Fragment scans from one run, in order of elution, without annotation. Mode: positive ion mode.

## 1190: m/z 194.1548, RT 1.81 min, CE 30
+++ (> 50 %) | 194.155
+ (≤ 10 %) | 98.060	135.045

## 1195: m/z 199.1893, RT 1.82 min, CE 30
+++ (> 50 %) | 199.189
+ (≤ 10 %) | 74.097

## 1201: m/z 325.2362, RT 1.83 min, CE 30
+++ (> 50 %) | 325.236
+ (≤ 10 %) | 106.932	201.070	315.297

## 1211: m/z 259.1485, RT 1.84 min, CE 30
+++ (> 50 %) | 72.537	123.286	130.737	202.331	216.420

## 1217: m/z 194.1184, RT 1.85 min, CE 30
+++ (> 50 %) | 194.121
++ (10–50 %) | 135.045
+ (≤ 10 %) | 98.060

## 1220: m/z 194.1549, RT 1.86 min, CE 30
+++ (> 50 %) | 194.155
+ (≤ 10 %) | 98.060	135.045

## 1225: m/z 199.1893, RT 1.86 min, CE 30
+++ (> 50 %) | 199.189
+ (≤ 10 %) | 74.097	100.076

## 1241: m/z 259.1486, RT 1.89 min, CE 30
+++ (> 50 %) | 82.593	135.168	202.335

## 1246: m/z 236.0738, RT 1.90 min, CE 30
+++ (> 50 %) | 219.049
++ (10–50 %) | 104.071	141.001	236.075
+ (≤ 10 %) | 95.050	153.816	171.121	205.169

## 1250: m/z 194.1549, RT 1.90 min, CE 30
+++ (> 50 %) | 194.155
+ (≤ 10 %) | 98.060	135.045

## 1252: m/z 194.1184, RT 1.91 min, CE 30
+++ (> 50 %) | 194.121
++ (10–50 %) | 135.045
+ (≤ 10 %) | 98.060

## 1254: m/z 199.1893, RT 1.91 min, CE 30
+++ (> 50 %) | 199.189
+ (≤ 10 %) | 74.097	196.844

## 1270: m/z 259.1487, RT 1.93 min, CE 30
+++ (> 50 %) | 201.068	209.069

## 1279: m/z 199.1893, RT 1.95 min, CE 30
+++ (> 50 %) | 199.189
+ (≤ 10 %) | 74.097

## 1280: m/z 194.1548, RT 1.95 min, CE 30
+++ (> 50 %) | 194.155
+ (≤ 10 %) | 98.060	135.044

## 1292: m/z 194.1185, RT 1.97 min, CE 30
+++ (> 50 %) | 194.120
++ (10–50 %) | 135.044
+ (≤ 10 %) | 98.060

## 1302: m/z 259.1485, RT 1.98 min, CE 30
+++ (> 50 %) | 81.956	88.071	108.875

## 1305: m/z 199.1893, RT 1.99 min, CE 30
+++ (> 50 %) | 199.189
+ (≤ 10 %) | 74.097	100.076

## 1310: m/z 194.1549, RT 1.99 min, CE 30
+++ (> 50 %) | 194.155
+ (≤ 10 %) | 98.060	135.045

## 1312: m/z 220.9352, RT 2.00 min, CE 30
+++ (> 50 %) | 90.977
+ (≤ 10 %) | 95.049	142.997

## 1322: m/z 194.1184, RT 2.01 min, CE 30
+++ (> 50 %) | 194.120
++ (10–50 %) | 135.044
+ (≤ 10 %) | 98.060

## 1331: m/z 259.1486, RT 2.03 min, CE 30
+++ (> 50 %) | 131.107	145.913	201.073

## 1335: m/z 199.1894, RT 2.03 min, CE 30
+++ (> 50 %) | 199.189
+ (≤ 10 %) | 74.097	196.739

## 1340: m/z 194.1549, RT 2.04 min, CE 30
+++ (> 50 %) | 194.155
+ (≤ 10 %) | 98.060	135.044

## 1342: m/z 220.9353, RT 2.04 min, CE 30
+++ (> 50 %) | 90.977
+ (≤ 10 %) | 106.681	129.433	142.997	153.613

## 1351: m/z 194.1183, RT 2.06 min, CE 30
+++ (> 50 %) | 194.120
++ (10–50 %) | 135.044
+ (≤ 10 %) | 98.060

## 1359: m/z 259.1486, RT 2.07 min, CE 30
+++ (> 50 %) | 80.179	119.212	142.568	163.171	202.328	208.037

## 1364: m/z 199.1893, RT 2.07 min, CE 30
+++ (> 50 %) | 199.189
+ (≤ 10 %) | 74.097

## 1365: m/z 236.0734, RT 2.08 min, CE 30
+++ (> 50 %) | 219.048
++ (10–50 %) | 104.071	141.001
+ (≤ 10 %) | 95.049	236.073

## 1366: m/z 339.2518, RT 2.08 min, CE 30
+++ (> 50 %) | 339.252
+ (≤ 10 %) | 80.948	83.477	202.552	316.054

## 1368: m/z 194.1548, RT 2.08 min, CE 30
+++ (> 50 %) | 194.155
+ (≤ 10 %) | 98.060	135.044

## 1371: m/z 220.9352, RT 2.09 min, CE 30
+++ (> 50 %) | 90.977
+ (≤ 10 %) | 138.031

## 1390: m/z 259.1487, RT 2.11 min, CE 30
+++ (> 50 %) | 72.919	201.061	201.081

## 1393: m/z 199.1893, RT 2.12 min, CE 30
+++ (> 50 %) | 199.189
+ (≤ 10 %) | 74.097

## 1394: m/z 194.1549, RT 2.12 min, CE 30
+++ (> 50 %) | 194.155
+ (≤ 10 %) | 98.060	135.045

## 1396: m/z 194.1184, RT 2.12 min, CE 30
+++ (> 50 %) | 194.121
++ (10–50 %) | 135.045
+ (≤ 10 %) | 98.060

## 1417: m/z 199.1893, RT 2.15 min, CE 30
+++ (> 50 %) | 199.189
+ (≤ 10 %) | 74.097

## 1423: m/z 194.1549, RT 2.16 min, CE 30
+++ (> 50 %) | 194.155
+ (≤ 10 %) | 98.060	135.045

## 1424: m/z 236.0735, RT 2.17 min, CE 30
+++ (> 50 %) | 104.071	219.048
++ (10–50 %) | 141.001	199.822	236.072
+ (≤ 10 %) | 171.120

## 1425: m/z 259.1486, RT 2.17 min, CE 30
+++ (> 50 %) | 83.847	202.544

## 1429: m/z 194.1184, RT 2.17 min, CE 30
+++ (> 50 %) | 194.120
++ (10–50 %) | 135.045
+ (≤ 10 %) | 98.060

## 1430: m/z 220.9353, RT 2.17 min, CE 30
+++ (> 50 %) | 90.977
+ (≤ 10 %) | 95.049	125.855

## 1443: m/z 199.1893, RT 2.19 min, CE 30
+++ (> 50 %) | 199.189
+ (≤ 10 %) | 74.097	83.086

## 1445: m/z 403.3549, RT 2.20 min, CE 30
+++ (> 50 %) | 97.194	121.481	122.716	192.558	198.411	202.559	233.633	249.845

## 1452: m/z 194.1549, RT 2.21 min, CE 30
+++ (> 50 %) | 194.155
+ (≤ 10 %) | 98.060	135.045

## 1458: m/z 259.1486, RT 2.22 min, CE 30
+++ (> 50 %) | 115.996	167.114	252.061

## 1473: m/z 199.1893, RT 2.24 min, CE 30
+++ (> 50 %) | 199.189
+ (≤ 10 %) | 74.097	83.086

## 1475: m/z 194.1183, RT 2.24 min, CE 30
+++ (> 50 %) | 194.120
++ (10–50 %) | 135.045
+ (≤ 10 %) | 98.060

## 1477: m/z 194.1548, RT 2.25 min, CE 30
+++ (> 50 %) | 194.155
+ (≤ 10 %) | 98.060	135.045

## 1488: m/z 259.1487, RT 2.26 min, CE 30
+++ (> 50 %) | 197.016
++ (10–50 %) | 159.902

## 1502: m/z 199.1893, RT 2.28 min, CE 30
+++ (> 50 %) | 199.189
+ (≤ 10 %) | 74.097

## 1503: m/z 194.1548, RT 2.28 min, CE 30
+++ (> 50 %) | 194.155
+ (≤ 10 %) | 98.060	135.045

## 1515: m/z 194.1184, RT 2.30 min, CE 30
+++ (> 50 %) | 194.120
++ (10–50 %) | 135.044
+ (≤ 10 %) | 98.060

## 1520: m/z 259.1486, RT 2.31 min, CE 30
+++ (> 50 %) | 125.637	165.152

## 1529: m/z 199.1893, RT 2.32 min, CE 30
+++ (> 50 %) | 199.189
+ (≤ 10 %) | 74.097	83.086	100.076

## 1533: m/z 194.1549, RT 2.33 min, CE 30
+++ (> 50 %) | 194.155
+ (≤ 10 %) | 98.060	135.045

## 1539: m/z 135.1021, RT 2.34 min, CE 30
+++ (> 50 %) | 73.065

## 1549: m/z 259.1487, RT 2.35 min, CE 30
+++ (> 50 %) | 80.948	201.802
++ (10–50 %) | 108.021	191.154	195.796

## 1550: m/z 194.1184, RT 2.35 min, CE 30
+++ (> 50 %) | 194.120
++ (10–50 %) | 135.045
+ (≤ 10 %) | 98.060

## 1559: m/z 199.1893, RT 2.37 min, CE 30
+++ (> 50 %) | 199.189
+ (≤ 10 %) | 74.097

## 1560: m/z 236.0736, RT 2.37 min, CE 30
+++ (> 50 %) | 219.048
++ (10–50 %) | 104.071	141.001
+ (≤ 10 %) | 95.049	236.073

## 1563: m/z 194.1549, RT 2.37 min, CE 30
+++ (> 50 %) | 194.155
+ (≤ 10 %) | 98.060	135.045

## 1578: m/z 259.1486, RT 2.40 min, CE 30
+++ (> 50 %) | 201.071

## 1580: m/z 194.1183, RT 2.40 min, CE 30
+++ (> 50 %) | 194.121
++ (10–50 %) | 135.045
+ (≤ 10 %) | 98.060

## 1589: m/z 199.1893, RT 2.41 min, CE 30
+++ (> 50 %) | 199.189
+ (≤ 10 %) | 74.097

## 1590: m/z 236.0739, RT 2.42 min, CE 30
+++ (> 50 %) | 219.048
++ (10–50 %) | 104.071	141.001	236.073
+ (≤ 10 %) | 171.120

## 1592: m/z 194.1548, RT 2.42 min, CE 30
+++ (> 50 %) | 194.155
+ (≤ 10 %) | 98.060	135.044

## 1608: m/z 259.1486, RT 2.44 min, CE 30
+++ (> 50 %) | 75.915	137.013	157.019	201.065

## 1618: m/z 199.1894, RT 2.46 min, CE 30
+++ (> 50 %) | 199.189
+ (≤ 10 %) | 74.097

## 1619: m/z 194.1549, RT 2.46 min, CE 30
+++ (> 50 %) | 194.155
+ (≤ 10 %) | 98.060	135.044

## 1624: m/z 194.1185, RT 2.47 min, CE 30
+++ (> 50 %) | 194.121
++ (10–50 %) | 135.044
+ (≤ 10 %) | 98.060

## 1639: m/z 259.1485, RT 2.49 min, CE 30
+++ (> 50 %) | 72.068	76.353	82.064	120.276	129.468	132.218	155.675	166.436	203.593	236.570

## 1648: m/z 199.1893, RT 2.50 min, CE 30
+++ (> 50 %) | 199.189
+ (≤ 10 %) | 74.097

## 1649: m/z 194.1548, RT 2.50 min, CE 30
+++ (> 50 %) | 194.155
+ (≤ 10 %) | 98.060	135.044

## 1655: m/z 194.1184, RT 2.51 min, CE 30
+++ (> 50 %) | 194.121
++ (10–50 %) | 135.044
+ (≤ 10 %) | 98.060

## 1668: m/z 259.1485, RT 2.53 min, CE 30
+++ (> 50 %) | 160.126	185.793	199.959

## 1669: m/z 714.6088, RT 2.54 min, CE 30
+++ (> 50 %) | 304.189	313.275	701.260

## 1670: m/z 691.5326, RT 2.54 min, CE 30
+++ (> 50 %) | 691.532
+ (≤ 10 %) | 172.876	172.890	379.266	453.302

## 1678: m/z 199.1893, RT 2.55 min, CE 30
+++ (> 50 %) | 199.189
+ (≤ 10 %) | 74.097

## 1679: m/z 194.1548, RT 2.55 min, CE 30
+++ (> 50 %) | 194.155
+ (≤ 10 %) | 98.060	135.045

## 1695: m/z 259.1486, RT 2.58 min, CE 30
+++ (> 50 %) | 146.015	160.983	204.896

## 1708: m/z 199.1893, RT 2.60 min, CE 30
+++ (> 50 %) | 199.189
+ (≤ 10 %) | 74.097	83.086

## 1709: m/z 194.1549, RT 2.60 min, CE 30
+++ (> 50 %) | 194.155
+ (≤ 10 %) | 98.060	135.044

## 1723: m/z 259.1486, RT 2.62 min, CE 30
+++ (> 50 %) | 100.912	132.909	244.757

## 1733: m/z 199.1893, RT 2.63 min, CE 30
+++ (> 50 %) | 199.189
+ (≤ 10 %) | 74.097	100.076

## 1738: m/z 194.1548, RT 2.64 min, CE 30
+++ (> 50 %) | 194.155
+ (≤ 10 %) | 98.061	135.045

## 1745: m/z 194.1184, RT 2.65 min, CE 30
+++ (> 50 %) | 194.121
++ (10–50 %) | 135.045
+ (≤ 10 %) | 98.060

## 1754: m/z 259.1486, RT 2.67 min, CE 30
+++ (> 50 %) | 143.253	154.138	190.784	202.319	206.377

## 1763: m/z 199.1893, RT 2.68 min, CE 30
+++ (> 50 %) | 199.189
+ (≤ 10 %) | 74.097

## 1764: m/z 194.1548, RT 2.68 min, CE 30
+++ (> 50 %) | 194.155
+ (≤ 10 %) | 98.060	135.045

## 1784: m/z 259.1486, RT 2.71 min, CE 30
+++ (> 50 %) | 83.071	92.916	200.895

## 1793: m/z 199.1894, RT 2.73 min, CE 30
+++ (> 50 %) | 199.189
+ (≤ 10 %) | 74.097

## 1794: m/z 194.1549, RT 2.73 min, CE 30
+++ (> 50 %) | 194.155
+ (≤ 10 %) | 98.060	135.044

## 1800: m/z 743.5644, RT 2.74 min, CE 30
+++ (> 50 %) | 743.564
+ (≤ 10 %) | 78.005	265.753	287.026	349.214	358.909	405.279	483.862	622.001

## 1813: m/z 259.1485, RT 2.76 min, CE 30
+++ (> 50 %) | 82.764	127.733	153.254	201.059	217.130

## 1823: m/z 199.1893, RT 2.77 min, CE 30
+++ (> 50 %) | 199.189
+ (≤ 10 %) | 74.097	100.076

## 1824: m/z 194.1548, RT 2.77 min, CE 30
+++ (> 50 %) | 194.155
+ (≤ 10 %) | 98.060	135.045

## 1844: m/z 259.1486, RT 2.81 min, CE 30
+++ (> 50 %) | 197.226
++ (10–50 %) | 80.448	172.632	191.546	226.102

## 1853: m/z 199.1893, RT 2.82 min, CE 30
+++ (> 50 %) | 199.189
+ (≤ 10 %) | 74.097

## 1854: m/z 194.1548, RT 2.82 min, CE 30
+++ (> 50 %) | 194.155
+ (≤ 10 %) | 98.060	135.045

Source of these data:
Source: Homo sapiens
Acquired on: Thermo Q Exactive Plus Orbitrap
Run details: material: jejunum lumen supernatant; time: time point 20; method: CSH, positive mode; factor: Time point 20
Project: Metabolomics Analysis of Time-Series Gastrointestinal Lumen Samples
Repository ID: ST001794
